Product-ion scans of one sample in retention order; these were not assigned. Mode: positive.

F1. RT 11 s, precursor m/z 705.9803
602.0197 18
644.0085 100
645.0160 9
705.9716 16

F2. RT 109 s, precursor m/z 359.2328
202.1029 6
237.1439 21
246.1497 100
247.1518 8
249.1588 14
265.1238 41
266.1195 5
283.1331 34
284.1373 7
301.1442 22
311.1291 6
329.1384 7

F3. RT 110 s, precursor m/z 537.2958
249.1584 13
265.1217 17
266.1215 4
283.1340 17
301.1478 14
311.1277 100
312.1312 22
329.1393 56
330.1444 8
491.2897 11
492.2922 7

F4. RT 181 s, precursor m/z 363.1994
361.1841 59
363.1996 100

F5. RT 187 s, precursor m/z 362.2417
362.2413 100

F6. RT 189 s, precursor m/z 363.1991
362.2417 19
363.1988 100

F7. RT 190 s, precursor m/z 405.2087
89.0587 12
405.2094 100

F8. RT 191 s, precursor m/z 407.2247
405.2090 67
407.2245 100

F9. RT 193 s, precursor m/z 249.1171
100.9907 40
119.0013 15
139.0510 26
145.0172 84
152.0583 13
161.0640 55
163.0276 64
174.0717 10
181.0388 11
183.0773 31
189.0433 89
205.0911 30
207.0540 59
225.0641 9
227.1047 41
233.0699 100
234.0731 12
249.1170 32

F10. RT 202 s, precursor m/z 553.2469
495.2411 19
496.2435 6
523.2793 10
553.2460 100

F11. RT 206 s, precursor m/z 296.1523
111.0435 45
145.0190 76
146.0187 54
161.0629 100
163.0289 88
167.0280 38
189.0438 71
196.0907 35
207.0532 80
233.0670 57
251.0811 92
272.1294 54
294.1413 34

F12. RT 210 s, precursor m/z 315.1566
139.0488 19
145.0166 37
161.0643 38
163.0276 40
174.0752 23
183.0785 29
189.0440 90
207.0549 45
218.0962 16
227.1045 14
233.0695 97
240.1107 14
249.1188 22
251.0796 43
271.1308 31
277.0943 64
293.1437 46
315.1553 100

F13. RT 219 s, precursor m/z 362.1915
89.0602 11
133.0858 11
145.0169 5
163.0280 4
174.0715 3
177.1099 6
183.0759 3
189.0442 8
207.0529 4
233.0705 11
234.0711 4
251.0786 3
277.0961 5
337.6732 4
338.1661 3
359.1819 5
359.6816 12
362.1906 100

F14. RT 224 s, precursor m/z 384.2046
89.0586 6
120.0456 3
133.0855 6
145.0160 3
174.0713 3
177.1104 5
189.0426 3
207.0555 4
221.1399 2
233.0691 5
251.0769 6
277.0965 3
337.6664 3
359.1866 3
381.6961 9
384.2035 100

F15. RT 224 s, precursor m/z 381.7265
133.0855 100
161.0640 59
177.1118 58
189.0438 60
227.1030 52
233.0639 58

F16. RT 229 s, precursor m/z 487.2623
89.0600 5
133.0887 3
233.0690 5
265.0795 6
277.0955 4
349.1817 4
428.2367 8
436.2122 4
437.2444 4
462.2385 3
484.2531 20
484.7532 6
487.2624 100

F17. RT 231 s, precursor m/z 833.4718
831.4521 3
833.4722 100

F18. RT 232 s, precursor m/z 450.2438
89.0597 3
133.0853 4
144.0759 2
166.0905 1
177.1122 3
189.0439 1
221.1390 1
233.0706 1
240.1125 1
251.0801 1
277.0967 1
425.2220 1
425.7254 1
447.2341 7
447.7373 5
448.2390 2
450.2433 100

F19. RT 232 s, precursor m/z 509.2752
189.0423 3
233.0708 3
261.1335 3
393.2206 3
437.2295 2
450.2406 3
484.2478 2
493.2626 4
506.2677 11
506.7640 9
507.2780 4
509.2749 100

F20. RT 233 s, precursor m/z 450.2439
89.0601 6
133.0851 6
139.0534 1
144.0779 1
152.0566 1
177.1116 2
189.0407 1
207.0554 1
221.1353 1
233.0704 2
251.0846 1
277.0947 1
287.1435 1
425.2210 1
447.2349 6
447.7365 4
448.2372 2
450.2428 100

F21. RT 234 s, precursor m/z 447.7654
89.0592 56
133.0846 100
177.1097 53
233.0726 38
240.1128 40
251.0755 51
277.0965 38

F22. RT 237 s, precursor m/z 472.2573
89.0601 3
133.0867 5
177.1112 2
233.0664 1
277.0962 1
291.9396 2
359.7299 1
387.2208 1
469.2492 5
469.7509 3
472.2570 100

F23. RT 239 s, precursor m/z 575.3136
89.0595 2
133.0853 1
177.1102 1
349.1836 1
393.2106 1
405.2095 1
437.2384 2
449.2362 1
481.2649 1
493.2585 1
525.2860 2
537.2874 1
569.3154 1
572.3053 6
572.8082 3
573.3106 2
573.8091 1
575.3140 100

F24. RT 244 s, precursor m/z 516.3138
89.0594 24
123.1169 4
124.0804 4
133.0852 15
140.1420 13
177.1112 7
342.2639 9
481.4002 100
482.4024 29
483.4044 4

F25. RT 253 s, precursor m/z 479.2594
89.0592 18
133.0853 28
177.1132 9
189.0443 6
233.0678 8
251.0771 6
277.0959 8
305.1592 7
349.1924 8
393.2074 10
405.2139 7
437.2348 14
438.2371 7
449.2372 15
476.3106 9
477.2527 17
477.3175 5
479.2577 100

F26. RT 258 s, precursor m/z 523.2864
89.0604 23
133.0860 20
144.0775 5
166.0904 4
177.1137 9
189.0459 5
233.0712 3
251.0831 4
349.1846 5
393.2121 5
405.2083 3
437.2374 9
449.2374 5
481.2642 11
493.2589 10
521.2803 36
521.6126 21
523.2845 100

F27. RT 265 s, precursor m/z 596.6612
87.0447 7
89.0589 20
124.0811 5
133.0851 12
177.1122 10
233.0738 5
437.2326 5
477.9297 4
481.2661 6
578.3159 5
578.8184 4
594.6564 19
594.9902 7
596.6626 100

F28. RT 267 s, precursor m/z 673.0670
89.0583 10
133.0863 13
177.1086 9
425.1620 16
431.1788 100
432.1773 44
433.1815 9
608.2075 5

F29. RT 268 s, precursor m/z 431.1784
124.9374 16
185.1143 5
287.0626 12
288.0657 1
431.1782 100

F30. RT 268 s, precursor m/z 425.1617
140.0690 3
162.9452 4
171.1001 17
172.0997 3
180.9588 4
217.0603 17
235.0696 4
242.9925 4
275.1004 8
281.0460 21
282.0500 4
293.1145 8
299.0564 23
317.0687 4
325.0715 7
365.1666 4
423.2118 5
425.1615 100

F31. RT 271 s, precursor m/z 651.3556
651.3560 100

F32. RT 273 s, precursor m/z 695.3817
693.3960 1
695.3821 100

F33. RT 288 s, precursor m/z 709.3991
229.1407 3
489.2034 3
533.1658 4
534.1548 3
707.3803 4
709.3976 100

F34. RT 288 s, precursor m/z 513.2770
149.0246 4
215.1282 14
511.1824 100
513.2742 14

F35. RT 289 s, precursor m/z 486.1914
95.0872 13
121.0313 11
137.1331 32
148.0434 8
149.0230 100
150.0275 8
166.0500 20
171.0010 18
178.0476 9
241.0018 9
302.1732 23
319.1978 8
334.0046 7
352.0149 25
370.0263 14
388.0367 27
486.1931 15

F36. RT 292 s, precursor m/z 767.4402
199.1320 5
215.1264 4
764.4255 3
765.4264 2
767.4398 100

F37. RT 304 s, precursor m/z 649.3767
213.1494 9
649.3781 100

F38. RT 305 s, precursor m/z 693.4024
213.1477 6
690.8527 2
691.3808 3
693.4000 100

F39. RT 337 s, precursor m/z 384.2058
81.0691 4
95.0879 8
121.0261 7
130.0306 5
133.0293 9
135.1179 6
137.1326 38
138.1363 4
148.0389 18
149.0228 100
165.0678 8
166.0502 28
225.1032 5
255.1397 5
284.1659 30
285.1653 5
302.1916 4
314.0732 6

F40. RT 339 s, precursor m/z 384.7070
95.0865 4
121.0276 6
133.0282 5
137.1320 10
148.0401 12
149.0231 100
150.0264 11
154.1595 4
165.0639 6
166.0507 16
284.1660 11

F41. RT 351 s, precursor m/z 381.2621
95.0866 13
105.0333 57
106.0373 7
122.0587 27
137.1339 24
138.1363 5
149.0238 8
171.0632 30
173.0762 12
258.1848 35
379.2374 28
381.2620 100

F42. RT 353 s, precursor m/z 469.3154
173.0804 5
185.1602 5
259.1151 35
260.1154 8
261.1313 5
401.2225 9
467.2979 11
469.3146 100

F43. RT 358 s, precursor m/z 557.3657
215.0892 10
217.1032 8
226.9527 5
259.1192 16
303.1474 13
554.3312 11
554.8361 6
555.3524 61
557.3652 100

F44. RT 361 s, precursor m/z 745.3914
158.9634 3
745.3923 100

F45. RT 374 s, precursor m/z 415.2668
357.1442 12
358.1519 7
415.2674 100

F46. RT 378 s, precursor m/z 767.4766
133.0850 6
357.1429 7
427.2079 7
765.4367 5
767.4745 100

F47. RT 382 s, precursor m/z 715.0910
89.0598 6
128.9527 8
133.0855 8
158.9622 7
307.2664 14
393.2084 8
670.7263 8
671.0599 10
705.3884 5
712.7405 8
713.0792 9
713.4194 11
715.0862 100

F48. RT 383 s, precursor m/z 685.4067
263.2404 5
307.2639 16
357.1563 6
641.7133 6
683.3902 6
685.4037 100

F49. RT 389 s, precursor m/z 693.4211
89.0603 2
133.0863 2
226.9543 3
307.2637 5
308.2678 2
569.3124 1
627.3875 2
646.0533 2
646.3762 3
646.7367 2
675.3995 4
675.7291 2
690.0775 7
690.4083 15
690.7461 7
691.0765 3
691.4113 5
693.4203 100

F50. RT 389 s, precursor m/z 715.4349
89.0605 2
133.0848 7
134.0904 1
175.1459 1
245.2316 1
307.2634 8
308.2658 2
351.2898 1
625.3347 1
649.8969 1
690.0596 2
690.4124 4
690.7432 2
691.0809 1
712.4337 1
712.9178 1
713.4123 2
715.4339 100

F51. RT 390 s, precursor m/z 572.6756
89.0578 5
107.9674 3
307.2624 18
308.2686 5
525.2975 4
528.6535 4
537.2903 5
569.3157 5
570.6653 6
572.6699 100

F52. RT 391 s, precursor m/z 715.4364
81.0704 1
89.0589 1
95.0857 1
133.0851 4
177.1125 2
307.2641 9
308.2644 2
649.3904 1
649.8992 1
650.4008 1
690.0704 3
690.4058 1
690.7379 2
691.0703 1
712.4187 2
712.9272 1
713.4335 1
715.4340 100

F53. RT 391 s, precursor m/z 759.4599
89.0603 1
109.1009 1
133.0868 3
177.1122 1
307.2632 10
308.2655 2
693.4193 2
693.9270 1
756.4644 1
756.9570 2
757.9501 1
759.4602 100

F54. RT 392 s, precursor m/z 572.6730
89.0594 9
95.0866 5
128.9555 5
133.0852 6
284.1952 4
307.2635 10
318.2430 3
328.2233 3
349.1804 3
525.2906 5
528.6500 4
569.3159 4
570.6636 4
572.6711 100

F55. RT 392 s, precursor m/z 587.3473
81.0714 3
89.0603 4
133.0861 7
217.1087 3
307.2624 9
525.2804 2
534.3172 3
534.5618 3
543.3285 3
543.6577 4
558.0105 4
584.3649 2
584.8580 3
585.3453 7
587.3464 100

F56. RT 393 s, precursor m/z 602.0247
89.0614 7
131.0869 3
184.0682 3
200.9498 3
262.9226 4
306.7138 3
307.2642 15
308.2688 5
328.2140 3
350.2357 3
557.9985 4
558.3404 3
600.0121 7
600.3467 4
602.0233 100

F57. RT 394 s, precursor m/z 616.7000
89.0610 7
287.9518 10
289.9440 7
307.2618 19
331.9544 9
351.9616 8
352.9382 7
393.9710 18
413.9742 21
455.9936 19
475.9934 22
477.9853 29
540.0084 92
558.0142 22
572.6709 9
573.0056 13
614.6843 7
616.6973 100

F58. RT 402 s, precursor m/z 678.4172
81.0684 1
89.0606 1
133.0892 1
177.1142 1
177.1622 1
266.1639 1
307.2640 4
308.2628 1
612.3731 1
621.3629 1
661.4058 1
675.4077 1
678.4156 100

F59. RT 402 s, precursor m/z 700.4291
89.0601 1
158.9619 1
226.9512 2
307.2640 4
343.2224 2
634.3902 12
634.8962 7
635.3934 3
635.8907 2
697.4243 1
698.4241 2
700.4297 100

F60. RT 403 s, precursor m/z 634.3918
133.0857 1
226.9512 1
307.2632 5
308.2678 1
568.3513 1
568.8517 1
577.8463 1
578.3425 1
631.3752 1
631.8810 1
634.3895 100

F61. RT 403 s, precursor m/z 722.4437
133.0845 7
307.2631 6
590.3640 6
656.3954 13
656.9004 12
657.4003 7
722.4419 100

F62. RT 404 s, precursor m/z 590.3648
133.0883 1
307.2615 4
308.2620 1
309.2793 1
524.3250 2
524.8287 1
525.3171 1
533.3067 1
533.8081 1
587.8602 1
588.3671 1
590.3636 100

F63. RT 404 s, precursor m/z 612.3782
89.0595 1
133.0829 1
158.9622 1
177.1126 2
200.9517 1
216.9248 1
218.9209 1
306.9140 1
307.2619 6
308.2636 1
414.1972 1
546.3368 3
546.8383 3
555.3259 1
609.3687 2
609.8761 2
610.3688 1
612.3755 100

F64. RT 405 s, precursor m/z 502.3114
89.0632 2
307.2654 8
308.2710 2
500.3064 2
502.3111 100

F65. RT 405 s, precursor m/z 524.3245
133.0847 2
307.2623 6
521.3255 2
524.3248 100

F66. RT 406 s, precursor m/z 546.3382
89.0609 1
109.0996 1
133.0873 1
245.2214 1
307.2628 4
308.2709 1
409.2914 1
431.2730 1
543.3755 8
544.3131 1
544.3807 1
546.3364 100

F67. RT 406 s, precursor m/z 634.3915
89.0591 1
133.0830 1
307.2637 3
568.3543 2
630.4196 2
631.4290 19
631.8799 1
632.4322 5
634.3896 100

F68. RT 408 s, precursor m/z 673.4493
200.9525 2
262.9260 2
559.3417 1
673.4495 100

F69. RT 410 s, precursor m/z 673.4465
89.0571 1
194.9334 1
226.9499 1
227.1974 3
228.2068 2
262.9185 1
607.3654 2
607.8733 2
673.4491 100

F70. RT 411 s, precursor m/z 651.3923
227.2006 12
307.2650 7
308.2630 6
585.3597 17
585.8525 11
586.3532 6
651.3949 100

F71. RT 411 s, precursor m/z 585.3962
227.2003 100
228.2049 12
333.1918 6
519.3108 23
519.8181 13
541.8224 8
582.3458 10
583.3842 7

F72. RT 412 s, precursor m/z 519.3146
89.0602 1
133.0859 1
227.2004 13
228.2043 3
516.3027 1
519.3140 100

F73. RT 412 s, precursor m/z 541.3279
133.0863 1
227.2006 9
228.2043 1
475.2856 1
541.3275 100

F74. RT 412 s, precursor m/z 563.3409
128.9552 1
133.0851 1
158.9618 1
227.2003 8
228.2030 2
453.2753 3
453.7781 2
475.2900 4
475.7964 1
476.2846 1
497.3012 14
497.8027 7
498.3024 3
498.8371 1
561.3174 1
561.4017 1
563.3409 100

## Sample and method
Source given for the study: Marine Sediment
Mass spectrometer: impact
This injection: material: marine reef sediment; method: C18 RP-UHPLC, positive mode, Bruker maXis Impact; extract: 50% methanol
Dataset: SEED Sediment Samples Dec 2018
MassIVE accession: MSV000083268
